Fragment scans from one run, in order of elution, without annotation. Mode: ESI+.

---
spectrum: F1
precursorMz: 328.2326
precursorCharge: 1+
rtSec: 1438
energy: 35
mz_array: [283.144, 284.214]
intensity_array: [100, 13]

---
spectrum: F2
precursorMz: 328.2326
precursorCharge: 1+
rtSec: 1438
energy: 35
mz_array: [283.134, 284.259]
intensity_array: [100, 12]

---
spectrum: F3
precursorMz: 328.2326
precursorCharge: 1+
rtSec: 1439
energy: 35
mz_array: [283.129, 284.122]
intensity_array: [100, 13]

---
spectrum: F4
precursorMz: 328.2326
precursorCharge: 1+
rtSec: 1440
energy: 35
mz_array: [283.163, 284.256]
intensity_array: [100, 10]

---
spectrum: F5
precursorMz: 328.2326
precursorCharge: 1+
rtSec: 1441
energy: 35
mz_array: [283.150, 284.186]
intensity_array: [100, 11]

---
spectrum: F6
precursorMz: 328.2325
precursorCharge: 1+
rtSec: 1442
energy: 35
mz_array: [283.119, 284.231]
intensity_array: [100, 11]

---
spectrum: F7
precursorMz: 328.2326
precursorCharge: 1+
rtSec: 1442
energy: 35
mz_array: [283.178, 284.287]
intensity_array: [100, 10]

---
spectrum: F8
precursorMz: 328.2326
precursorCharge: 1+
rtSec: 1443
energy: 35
mz_array: [283.158, 284.270]
intensity_array: [100, 11]

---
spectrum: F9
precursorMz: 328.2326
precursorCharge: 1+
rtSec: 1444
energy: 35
mz_array: [283.182, 284.160]
intensity_array: [100, 10]

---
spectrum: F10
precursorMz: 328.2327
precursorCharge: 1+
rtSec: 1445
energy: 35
mz_array: [283.154, 284.157]
intensity_array: [100, 11]

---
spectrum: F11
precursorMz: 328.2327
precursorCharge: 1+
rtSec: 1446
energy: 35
mz_array: [283.105, 284.209]
intensity_array: [100, 13]

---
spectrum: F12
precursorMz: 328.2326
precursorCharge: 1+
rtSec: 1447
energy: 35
mz_array: [283.195, 284.265]
intensity_array: [100, 12]

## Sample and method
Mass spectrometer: LTQ-FT (Thermo Fisher Scientific)
Run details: blank or medium control
Study: Lotus japonicus flower metabolite analysis
Accession: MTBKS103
